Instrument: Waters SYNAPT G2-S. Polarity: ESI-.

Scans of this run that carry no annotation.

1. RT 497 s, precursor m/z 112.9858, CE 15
mass = np.array([99.9265])
height = np.array([100])

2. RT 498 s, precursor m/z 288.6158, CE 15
mass = np.array([79.9580, 96.9584, 98.9545, 152.9236, 165.0310, 189.0507, 191.8907, 197.8577, 228.7675, 246.2208, 248.1641])
height = np.array([33, 67, 37, 55, 100, 71, 57, 65, 43, 31, 39])

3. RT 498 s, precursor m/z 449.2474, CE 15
mass = np.array([69.9610, 100.9324, 105.9294, 155.9186, 197.2466, 206.8986, 248.9569, 285.2161, 316.8669, 319.1897, 337.1909, 351.1591, 359.2535, 375.9362, 403.2534, 405.2664, 432.2395, 449.2469])
height = np.array([15, 16, 14, 14, 25, 18, 14, 21, 16, 33, 14, 14, 22, 30, 100, 24, 14, 53])

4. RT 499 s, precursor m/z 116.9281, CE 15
mass = np.array([81.9935, 85.9910, 99.9226, 99.9269, 100.9267, 108.0191, 108.9689, 116.9269])
height = np.array([6, 6, 23, 100, 6, 6, 28, 54])

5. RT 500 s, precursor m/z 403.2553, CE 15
mass = np.array([78.9577, 102.9476, 134.9808, 138.9096, 196.9432, 220.1356, 239.9494, 292.2560, 303.2640, 315.2263, 316.2516, 316.2593, 339.1941, 345.3262, 350.0621, 386.7675, 389.2558, 403.2571])
height = np.array([3, 4, 3, 4, 3, 4, 7, 4, 3, 3, 3, 6, 13, 4, 3, 3, 3, 100])

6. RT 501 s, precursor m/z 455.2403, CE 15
mass = np.array([79.9546, 96.9591, 132.9057, 145.0475, 199.8505, 205.1584, 206.8961, 225.8353, 232.8425, 238.8363, 241.0390, 263.0919, 391.2296, 392.2355, 409.0706, 419.2032, 425.0211, 455.2385])
height = np.array([3, 8, 2, 5, 3, 2, 2, 2, 2, 2, 3, 2, 2, 2, 2, 3, 2, 100])

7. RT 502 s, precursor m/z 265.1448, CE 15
mass = np.array([79.9562, 96.9578, 134.9791, 143.8945, 152.9030, 163.0737, 208.8414, 265.1449])
height = np.array([44, 38, 20, 16, 12, 39, 10, 100])

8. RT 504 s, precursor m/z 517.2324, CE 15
mass = np.array([72.9934, 112.9855, 167.8786, 169.8822, 187.8802, 195.9224, 225.8891, 246.8782, 254.8036, 294.1557, 318.7639, 393.7615, 405.0715, 426.6722, 428.8152, 445.2115, 449.2327, 449.7493])
height = np.array([100, 45, 32, 32, 34, 62, 36, 30, 64, 28, 57, 51, 40, 70, 30, 58, 28, 36])

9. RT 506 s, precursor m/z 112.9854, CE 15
mass = np.array([97.9321, 99.9252, 100.0344, 100.1560])
height = np.array([8, 100, 14, 10])

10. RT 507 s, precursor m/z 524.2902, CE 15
mass = np.array([152.9957, 154.0005, 162.9065, 171.0027, 207.8982, 253.0144, 278.8355, 283.2554, 290.8100, 303.0041, 327.7999, 371.8065, 413.6884, 418.2563, 437.2591, 438.2571, 493.9701, 524.2944])
height = np.array([100, 14, 6, 8, 8, 7, 10, 7, 7, 7, 6, 7, 9, 9, 35, 11, 11, 15])

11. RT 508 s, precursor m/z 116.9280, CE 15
mass = np.array([52.8938, 75.9116, 92.9947, 99.9252, 99.9775, 101.8525, 116.9279])
height = np.array([17, 9, 8, 100, 6, 8, 29])

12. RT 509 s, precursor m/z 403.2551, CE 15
mass = np.array([78.9598, 106.0517, 183.0118, 187.8631, 207.0409, 232.8873, 249.0901, 263.1046, 290.7621, 325.0891, 327.8023, 337.1787, 339.1968, 341.2397, 346.7465, 361.1969, 395.1609, 403.2539])
height = np.array([7, 3, 4, 2, 2, 2, 4, 2, 2, 3, 2, 3, 3, 2, 5, 7, 2, 100])

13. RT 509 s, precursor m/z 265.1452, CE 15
mass = np.array([68.9945, 96.9558, 96.9591, 128.0315, 149.0403, 159.8935, 163.0717, 189.0573, 223.2009, 224.0697, 232.8273, 248.8203, 250.8334, 265.1432])
height = np.array([9, 16, 47, 9, 27, 16, 15, 12, 12, 10, 17, 10, 9, 100])

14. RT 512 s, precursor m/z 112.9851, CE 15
mass = np.array([99.9246])
height = np.array([100])

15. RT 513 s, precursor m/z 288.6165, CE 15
mass = np.array([96.9618, 113.9429, 142.9223, 155.0354, 246.8351, 271.7895])
height = np.array([63, 45, 100, 70, 58, 42])

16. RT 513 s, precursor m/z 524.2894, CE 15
mass = np.array([78.9586, 99.9247, 122.0965, 152.9960, 153.9998, 171.0078, 172.9909, 177.8602, 186.9321, 235.9083, 274.8815, 305.7486, 331.2226, 394.7745, 437.2601, 438.2592, 438.2682, 466.3959])
height = np.array([12, 4, 5, 100, 6, 5, 5, 4, 4, 4, 5, 10, 5, 4, 45, 8, 5, 8])

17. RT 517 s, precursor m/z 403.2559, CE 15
mass = np.array([78.9606, 108.8998, 112.9716, 116.9270, 134.9867, 158.9153, 206.9011, 209.8279, 251.2015, 257.0928, 263.1027, 269.0843, 297.2268, 299.1086, 304.9936, 393.9391, 401.0082, 403.2561])
height = np.array([2, 4, 5, 3, 2, 4, 2, 2, 2, 3, 2, 2, 2, 2, 2, 3, 2, 100])

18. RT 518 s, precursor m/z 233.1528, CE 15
mass = np.array([81.9688, 233.1507])
height = np.array([17, 100])

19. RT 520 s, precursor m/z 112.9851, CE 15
mass = np.array([57.8167, 69.6173, 97.9311, 99.9248])
height = np.array([16, 18, 43, 100])

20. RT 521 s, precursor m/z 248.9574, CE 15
mass = np.array([80.1959, 112.9844, 118.0292])
height = np.array([64, 57, 100])

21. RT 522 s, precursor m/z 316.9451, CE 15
mass = np.array([83.9768, 86.9459, 99.9281, 102.9310, 202.1256, 213.1304, 216.8373, 273.1483])
height = np.array([100, 31, 24, 54, 56, 61, 27, 34])

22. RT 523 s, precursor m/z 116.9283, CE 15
mass = np.array([56.9481, 74.9445, 76.8747, 78.0658, 86.9212, 99.9256, 100.1358, 100.9248, 101.1025, 110.8425, 116.9289])
height = np.array([7, 6, 11, 8, 5, 100, 13, 14, 7, 9, 24])

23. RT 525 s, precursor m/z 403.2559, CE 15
mass = np.array([78.9587, 134.9843, 149.8067, 155.0325, 172.0864, 183.0099, 197.0269, 206.8986, 208.8430, 240.8117, 266.2520, 266.2577, 314.1597, 317.1114, 325.2764, 339.1859, 339.1982, 403.2574])
height = np.array([3, 3, 6, 9, 4, 3, 5, 9, 3, 3, 3, 6, 6, 3, 4, 3, 4, 100])

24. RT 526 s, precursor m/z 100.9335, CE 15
mass = np.array([100.0297])
height = np.array([100])

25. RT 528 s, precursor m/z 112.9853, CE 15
mass = np.array([68.9005, 74.1006, 82.0174, 97.9310, 99.9242, 100.0639, 100.9269, 108.8761, 110.0691])
height = np.array([23, 28, 25, 16, 100, 17, 21, 15, 10])

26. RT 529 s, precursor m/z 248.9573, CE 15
mass = np.array([116.9275, 150.0161, 159.8936, 201.1659, 219.1328])
height = np.array([38, 24, 65, 37, 100])

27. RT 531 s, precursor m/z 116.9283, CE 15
mass = np.array([52.9492, 54.0548, 62.9901, 77.9672, 97.8586, 99.9261, 99.9492, 99.9757, 100.9245, 107.9327, 116.9255])
height = np.array([6, 5, 5, 6, 8, 100, 13, 7, 25, 6, 13])

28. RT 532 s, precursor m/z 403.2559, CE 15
mass = np.array([79.1144, 118.0636, 134.9208, 134.9831, 138.8881, 183.0084, 191.9202, 199.8468, 207.0409, 240.9667, 249.3146, 250.0640, 260.1071, 339.1978, 339.7631, 346.2360, 403.2567])
height = np.array([3, 1, 2, 4, 2, 2, 2, 2, 3, 1, 4, 2, 2, 6, 1, 2, 100])

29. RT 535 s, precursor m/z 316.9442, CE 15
mass = np.array([116.9296, 117.0328, 172.8242, 176.9264, 183.0027, 191.1044, 199.8492, 209.0909])
height = np.array([100, 38, 31, 26, 20, 20, 32, 20])

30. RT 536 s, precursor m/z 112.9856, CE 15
mass = np.array([51.9226, 54.0748, 63.9955, 72.0856, 79.8779, 81.8956, 97.9315, 99.9260, 108.0854])
height = np.array([7, 7, 7, 14, 7, 10, 7, 100, 9])

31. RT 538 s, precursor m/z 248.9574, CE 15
mass = np.array([94.9176, 112.9851, 133.1163, 143.8941, 148.0509, 161.0955, 179.0565, 204.1132, 205.1143, 205.1216, 220.0967, 220.1421, 232.1315, 234.1124, 235.1192])
height = np.array([11, 7, 9, 7, 8, 18, 17, 10, 16, 43, 15, 13, 11, 100, 8])

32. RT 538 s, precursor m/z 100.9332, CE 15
mass = np.array([100.9259])
height = np.array([100])

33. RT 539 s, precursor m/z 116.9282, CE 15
mass = np.array([99.9254, 100.9254, 116.9279])
height = np.array([100, 16, 50])

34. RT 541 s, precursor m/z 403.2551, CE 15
mass = np.array([122.9834, 134.9823, 162.1990, 183.0128, 197.0254, 223.0972, 263.0720, 268.2708, 300.8052, 314.7130, 329.1733, 337.1978, 338.9407, 339.1964, 339.8194, 352.7162, 363.2843, 403.2546])
height = np.array([3, 3, 3, 11, 3, 3, 2, 4, 2, 2, 2, 3, 3, 14, 5, 3, 5, 100])

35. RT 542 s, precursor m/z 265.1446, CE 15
mass = np.array([96.9611, 109.9311, 154.9020, 180.0543, 219.0744, 222.0681, 265.1440])
height = np.array([91, 11, 10, 10, 32, 8, 100])

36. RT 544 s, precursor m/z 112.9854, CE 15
mass = np.array([51.9313, 54.0735, 60.9739, 66.0706, 73.0907, 74.9622, 87.0664, 91.0196, 92.0486, 99.9263, 106.9173, 109.0482, 111.1389])
height = np.array([16, 15, 8, 9, 14, 13, 9, 31, 11, 100, 10, 11, 24])

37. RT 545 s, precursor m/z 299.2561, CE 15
mass = np.array([100.9328, 115.9185, 124.0142, 134.0659, 135.0428, 183.8553, 188.0820, 198.0312, 199.1674, 226.8722, 239.9936, 255.1362, 265.7935, 267.0048, 271.2223, 281.2455, 297.1606, 299.2558])
height = np.array([8, 4, 7, 5, 6, 4, 4, 9, 5, 5, 8, 4, 4, 6, 5, 12, 5, 100])

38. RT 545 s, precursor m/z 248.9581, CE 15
mass = np.array([91.0175, 101.9410, 114.9352, 160.8640, 162.9359, 184.0133, 204.0734, 205.1579, 206.1611, 220.0580])
height = np.array([17, 23, 26, 9, 19, 17, 14, 100, 16, 11])

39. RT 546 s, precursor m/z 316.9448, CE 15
mass = np.array([96.9614, 112.9865, 115.0870, 133.0636, 165.0458, 185.0422, 190.1309, 205.1585, 208.1056, 218.0635, 235.1992, 236.9667, 240.2363, 255.0986, 262.1439, 271.2241])
height = np.array([30, 68, 36, 49, 39, 30, 27, 100, 39, 26, 28, 26, 23, 27, 42, 24])

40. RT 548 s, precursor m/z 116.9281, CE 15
mass = np.array([99.9254, 100.0165, 100.1171, 100.9259, 116.9272])
height = np.array([100, 7, 23, 9, 42])

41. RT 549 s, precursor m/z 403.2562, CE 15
mass = np.array([78.9596, 100.9325, 138.8909, 139.9087, 183.0107, 206.8933, 232.8275, 238.8265, 238.9162, 253.0895, 258.8519, 267.2679, 277.7817, 285.1795, 299.2711, 337.2007, 339.1960, 403.2552])
height = np.array([3, 3, 2, 3, 7, 4, 3, 2, 2, 2, 2, 3, 3, 4, 2, 2, 26, 100])

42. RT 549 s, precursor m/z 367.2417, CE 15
mass = np.array([116.9303, 184.0165, 239.0785, 240.7936, 258.0860, 293.1349, 299.1978, 300.1984, 307.0844, 322.2711])
height = np.array([35, 63, 88, 53, 65, 37, 56, 56, 40, 100])

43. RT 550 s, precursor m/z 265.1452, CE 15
mass = np.array([57.9367, 96.9609, 116.9265, 232.8301, 239.1051, 265.1434])
height = np.array([14, 75, 32, 24, 17, 100])

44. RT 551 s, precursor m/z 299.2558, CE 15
mass = np.array([76.9403, 86.9347, 111.9368, 125.0939, 127.1113, 129.0848, 142.9442, 148.8437, 163.9814, 182.0873, 198.1576, 228.1048, 253.2534, 265.1683, 272.8452, 281.2464, 283.1673, 299.2560])
height = np.array([3, 3, 4, 2, 3, 3, 3, 2, 4, 2, 3, 4, 5, 4, 3, 4, 3, 100])

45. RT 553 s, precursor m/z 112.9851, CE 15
mass = np.array([72.4087, 97.9309, 99.9246])
height = np.array([24, 23, 100])

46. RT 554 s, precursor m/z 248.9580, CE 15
mass = np.array([96.9590, 116.9289, 148.9017, 186.8764, 223.0746])
height = np.array([100, 45, 89, 37, 52])

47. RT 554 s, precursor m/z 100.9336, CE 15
mass = np.array([100.9261])
height = np.array([100])

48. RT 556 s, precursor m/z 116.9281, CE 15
mass = np.array([76.3466, 99.9251, 100.9255, 116.9294])
height = np.array([16, 100, 39, 58])

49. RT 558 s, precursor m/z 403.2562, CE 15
mass = np.array([119.0481, 130.9264, 134.9837, 135.9929, 140.9190, 143.8946, 147.9026, 183.0124, 220.8660, 230.9468, 243.9874, 251.0915, 263.9914, 291.0985, 333.2737, 334.1378, 339.1948, 403.2555])
height = np.array([12, 3, 6, 7, 12, 5, 10, 26, 5, 4, 4, 5, 4, 5, 5, 8, 87, 100])

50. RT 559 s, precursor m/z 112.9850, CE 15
mass = np.array([50.9863, 52.0341, 60.8905, 61.0832, 62.0167, 68.0972, 74.9111, 84.0586, 88.0215, 91.0219, 96.0841, 97.9330, 99.9252, 106.8641])
height = np.array([11, 25, 13, 12, 15, 12, 13, 14, 34, 28, 16, 43, 100, 22])

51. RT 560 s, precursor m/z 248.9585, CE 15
mass = np.array([91.0302, 112.9856, 123.0763, 166.0934, 181.0485, 183.1012, 204.0666, 225.9801])
height = np.array([62, 67, 100, 48, 73, 62, 92, 100])

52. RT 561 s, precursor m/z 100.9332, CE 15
mass = np.array([99.9237])
height = np.array([100])

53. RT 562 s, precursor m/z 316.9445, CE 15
mass = np.array([112.9796, 112.9856, 116.9282, 162.0442, 182.0714, 210.8805, 218.9674, 232.8475, 249.8327, 272.8788, 287.0544])
height = np.array([42, 100, 86, 40, 98, 51, 93, 47, 61, 35, 58])

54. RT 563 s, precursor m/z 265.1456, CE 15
mass = np.array([96.9606, 116.9342, 148.8994, 159.8912, 159.8958, 265.1435])
height = np.array([23, 25, 20, 11, 18, 100])

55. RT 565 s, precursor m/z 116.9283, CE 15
mass = np.array([55.9395, 99.9254, 100.9247, 101.9223, 116.9280])
height = np.array([6, 42, 44, 6, 100])

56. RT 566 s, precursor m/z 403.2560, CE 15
mass = np.array([79.9815, 84.0222, 116.9258, 116.9303, 118.9275, 134.9868, 136.8915, 138.9108, 183.0105, 207.0471, 227.8275, 247.8314, 271.0765, 317.2859, 337.2016, 339.1948, 343.3029, 403.2568])
height = np.array([5, 6, 7, 17, 7, 9, 5, 18, 28, 7, 7, 5, 7, 12, 12, 87, 9, 100])

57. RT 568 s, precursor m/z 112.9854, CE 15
mass = np.array([55.9936, 57.0175, 58.9433, 65.0277, 71.9751, 74.0674, 77.8770, 79.9174, 84.0974, 99.9252, 100.1005, 100.1128, 100.9356])
height = np.array([8, 8, 12, 15, 11, 14, 13, 11, 8, 100, 10, 17, 8])

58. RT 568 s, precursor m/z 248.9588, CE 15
mass = np.array([99.9228, 100.9329, 112.9848, 116.9304, 118.0310, 148.0519])
height = np.array([97, 100, 45, 73, 42, 58])

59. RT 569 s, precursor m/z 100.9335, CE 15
mass = np.array([71.2687, 100.9323])
height = np.array([25, 100])

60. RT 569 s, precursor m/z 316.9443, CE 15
mass = np.array([115.9254, 116.9020, 116.9279, 124.8863, 160.8886, 167.0319, 193.0058, 199.8524, 200.8518, 204.8463, 206.8964, 216.0332, 228.8746, 232.9876, 272.7839, 272.7907, 275.1464, 298.8001])
height = np.array([33, 25, 61, 25, 22, 29, 35, 100, 27, 20, 31, 22, 25, 34, 65, 29, 34, 28])
